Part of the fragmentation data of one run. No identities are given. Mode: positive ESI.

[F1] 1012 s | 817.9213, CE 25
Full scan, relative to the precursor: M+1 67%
817.921	100
548.613	73
522.598	26
296.331	18
90.880	6

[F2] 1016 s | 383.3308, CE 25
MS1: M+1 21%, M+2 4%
383.330	100
81.070	6
95.086	4
301.289	3
109.101	3
97.905	2
163.147	2
157.100	2
209.906	2
145.102	2
104.008	2

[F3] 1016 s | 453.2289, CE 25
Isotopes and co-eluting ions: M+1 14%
102.128	100
97.480	11
97.487	4
223.437	2

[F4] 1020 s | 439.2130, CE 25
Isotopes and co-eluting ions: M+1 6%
102.128	100
88.113	44
339.205	9
124.871	7

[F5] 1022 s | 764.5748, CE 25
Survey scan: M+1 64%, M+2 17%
102.128	100

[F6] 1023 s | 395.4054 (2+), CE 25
395.406	100
386.893	83
387.394	36
97.482	21
337.850	10
123.092	5
755.584	4
242.221	4
243.902	4
230.065	4
338.349	4
723.111	4
292.064	4
345.565	4
208.067	3
151.795	3

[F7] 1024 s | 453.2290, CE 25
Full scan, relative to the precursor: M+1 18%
102.128	100
89.060	3
111.916	2
435.335	2

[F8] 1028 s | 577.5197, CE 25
577.515	100
85.102	85
95.086	33
83.086	33
97.102	32
81.071	30
109.102	20
135.117	17
265.253	14
123.117	14
111.117	13
121.101	12
99.117	11
137.133	9
239.237	8
113.133	7
149.133	5
247.242	5
163.148	5
151.149	5
276.186	4
125.133	4
531.485	4
334.307	4
78.076	4
102.128	3

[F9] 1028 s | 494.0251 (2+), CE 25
282.316	100
472.504	91
705.735	68
327.374	31
473.006	28
660.677	26
353.371	24
565.640	23
494.026	19
141.102	18
331.850	17
706.739	17
97.481	15
485.510	12
283.319	12
662.691	11
184.145	11
456.983	10
522.597	9
337.851	8
310.347	8
353.873	7
687.723	6
661.683	5
457.486	5
139.087	4
566.645	4
166.135	4
548.608	4
663.673	4
753.663	4
78.414	4
585.277	3
774.124	3
328.376	3
236.488	3

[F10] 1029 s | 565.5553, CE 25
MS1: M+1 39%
85.102	100
548.612	27
81.071	21
99.118	15
109.101	14
97.101	14
95.086	13
249.846	12

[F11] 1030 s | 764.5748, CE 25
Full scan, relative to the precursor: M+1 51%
102.128	100

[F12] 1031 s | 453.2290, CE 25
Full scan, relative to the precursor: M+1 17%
102.128	100
97.485	5
427.599	2

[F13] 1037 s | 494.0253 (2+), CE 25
282.316	100
472.504	82
705.735	54
473.007	31
327.373	27
660.677	26
353.371	21
141.102	16
331.850	15
565.642	15
456.983	13
485.512	12
494.025	11
706.737	10
97.485	10
662.692	9
184.145	9
310.348	8
522.598	7
283.319	7
687.721	7
97.478	6
548.607	5
353.872	5
661.677	4
566.645	4
282.284	4
705.623	3
139.087	3
166.135	3
78.415	3
457.485	3
328.376	3
337.853	3
486.007	3
360.376	3

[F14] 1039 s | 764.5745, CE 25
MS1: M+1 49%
102.128	100

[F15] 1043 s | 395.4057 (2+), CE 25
395.405	100
386.892	96
387.392	30
97.484	22
337.850	8
674.226	5
95.199	5
387.350	5
573.986	5
123.092	5
522.597	5
167.774	5
89.662	5
351.869	5
112.690	5
438.288	4
79.644	4
126.792	4
88.383	4
91.620	4

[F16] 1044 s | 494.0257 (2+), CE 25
282.315	100
472.504	94
705.735	56
327.374	34
473.008	33
660.676	25
353.371	19
494.024	19
565.640	18
141.102	16
706.741	15
184.144	15
331.849	13
97.483	13
485.506	10
662.690	9
548.612	9
283.319	8
687.723	8
522.598	8
456.983	8
310.346	8
337.848	7
661.678	6
353.872	5
139.087	5
166.134	5
486.014	5
282.284	5
566.645	4
705.623	4
119.555	3
868.589	3
96.081	3
647.436	3
78.415	3

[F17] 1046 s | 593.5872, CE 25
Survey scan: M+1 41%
85.102	100
593.586	55
99.117	13
113.133	7
95.086	6
97.102	6
83.086	5
127.148	5
81.071	4
109.102	3
123.117	3
141.164	3
111.117	3
169.195	3
155.180	2
325.310	2

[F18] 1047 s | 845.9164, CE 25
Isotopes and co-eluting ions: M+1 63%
845.916	100
324.326	66
93.990	6
548.614	2
817.922	1

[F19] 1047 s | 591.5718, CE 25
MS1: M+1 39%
85.102	100
95.086	17
405.810	13
79.920	12

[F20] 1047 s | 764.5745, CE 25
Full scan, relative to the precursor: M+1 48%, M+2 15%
102.128	100

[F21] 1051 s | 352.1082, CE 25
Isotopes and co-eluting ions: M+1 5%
102.128	100
178.917	4
189.987	4
105.938	4

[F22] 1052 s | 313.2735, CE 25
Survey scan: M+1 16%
313.271	100
95.086	53
85.102	44
271.226	39
81.070	32
83.086	26
217.196	25
97.101	19
213.201	18
152.893	17
123.117	17

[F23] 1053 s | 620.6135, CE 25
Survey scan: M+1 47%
620.613	100
155.155	1

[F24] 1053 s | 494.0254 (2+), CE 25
282.316	100
472.504	97
705.734	56
473.006	34
327.374	31
353.371	24
660.679	21
706.736	19
485.511	18
565.641	18
141.102	16
494.023	14
283.318	12
184.145	11
456.982	10
662.691	9
97.486	9
687.719	9
331.850	9
548.614	8
97.479	8
310.348	7
139.087	6
353.871	6
661.679	6
166.134	5
522.597	4
674.688	4
980.036	4
713.673	3
926.780	3
943.782	3
679.796	3
78.415	3
93.736	3
149.392	3

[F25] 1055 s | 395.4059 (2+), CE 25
395.406	100
386.892	91
387.394	31
97.482	29
337.848	9
141.781	6
369.513	5
79.181	5
214.852	4
206.491	4
235.934	4

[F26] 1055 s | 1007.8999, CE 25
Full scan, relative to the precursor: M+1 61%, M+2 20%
1007.894	100
580.381	19
879.238	7
111.988	7
802.776	6
118.845	6
496.048	6
576.652	6
181.086	5

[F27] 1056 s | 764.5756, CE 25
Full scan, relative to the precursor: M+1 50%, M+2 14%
102.128	100

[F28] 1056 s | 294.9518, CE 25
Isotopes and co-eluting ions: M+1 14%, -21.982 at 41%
294.953	100
149.097	17
141.129	15

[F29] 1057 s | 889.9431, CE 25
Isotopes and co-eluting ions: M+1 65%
889.942	100
368.352	33
340.321	20
98.883	6
548.613	3
98.876	2
340.278	1
340.363	1

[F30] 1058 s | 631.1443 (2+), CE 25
631.144	100
97.482	17
522.597	11
135.480	5
201.445	4
370.345	4
939.628	4
105.347	4
555.400	4
130.826	4
445.059	4
79.282	4
137.467	4
191.065	4
149.363	3
231.242	3
83.073	3
77.974	3

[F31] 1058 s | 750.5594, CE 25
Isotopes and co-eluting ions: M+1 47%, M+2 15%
88.113	100
222.060	3
225.893	3
99.946	3
447.741	3
129.025	2

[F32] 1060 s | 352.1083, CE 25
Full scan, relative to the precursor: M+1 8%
102.128	100
97.481	10
172.229	4
158.565	4
164.659	4
121.237	4

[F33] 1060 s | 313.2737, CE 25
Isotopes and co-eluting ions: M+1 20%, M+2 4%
313.272	100
95.086	50
271.226	31
97.102	27
81.071	25
229.818	23
83.086	23
284.686	18

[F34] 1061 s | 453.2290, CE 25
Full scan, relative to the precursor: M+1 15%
102.128	100
97.481	5
224.797	2
350.451	2

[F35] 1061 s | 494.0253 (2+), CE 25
282.315	100
472.504	93
705.735	53
473.006	25
327.374	25
353.372	22
97.483	20
141.102	18
494.023	18
565.639	17
660.673	15
456.982	13
184.145	12
706.736	12
661.678	11
687.720	9
331.850	9
283.319	8
353.873	8
522.596	8
662.690	6
485.505	6
548.612	6
166.133	4
641.405	4
310.346	4
166.260	4
502.686	4
121.353	4
266.661	4

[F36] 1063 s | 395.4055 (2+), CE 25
386.892	100
395.405	76
387.395	28
337.849	14
97.481	8
146.471	5
789.170	5
568.295	5
669.917	5
176.827	5
113.616	5
101.327	5
278.807	5
389.083	5
219.637	4
76.042	4

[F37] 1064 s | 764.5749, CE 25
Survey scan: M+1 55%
102.128	100

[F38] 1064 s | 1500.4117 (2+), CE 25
355.070	100
239.095	89
299.062	84
359.029	56
225.043	45
429.089	40
167.056	39
356.071	31
91.058	25
221.084	24
300.064	22
285.010	19
430.090	16
240.096	16
360.030	15
295.103	15
149.045	13
357.071	13
223.064	11
301.061	11
371.101	11
415.037	10
361.027	9
369.122	9
241.093	9
226.044	7
97.481	7
503.109	7
431.088	6
296.104	6
373.080	6
281.051	5
299.096	4
168.056	4
1158.751	4
313.114	4

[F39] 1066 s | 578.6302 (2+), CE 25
578.629	100
97.484	6
591.623	2
97.477	2
109.101	1
183.116	1
514.753	1
753.234	1
143.764	1
230.231	1
139.601	1

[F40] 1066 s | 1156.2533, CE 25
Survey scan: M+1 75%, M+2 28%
591.619	100
565.640	41
1156.256	17
548.614	5
882.961	3
348.210	3
147.126	3
125.995	3
410.891	2
131.047	2

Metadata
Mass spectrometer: Thermo Q Exactive Orbitrap
Run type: pooled QC
Method: positive ion mode
Run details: chromatography: Reversed phase; ACQUITY UPLC CSH C18 (150 x 2.1mm,1.7um); material: Renal cancer cells (RCC4); sample source: Renal cancer cells (RCC4) Factor Value[Ion
Project: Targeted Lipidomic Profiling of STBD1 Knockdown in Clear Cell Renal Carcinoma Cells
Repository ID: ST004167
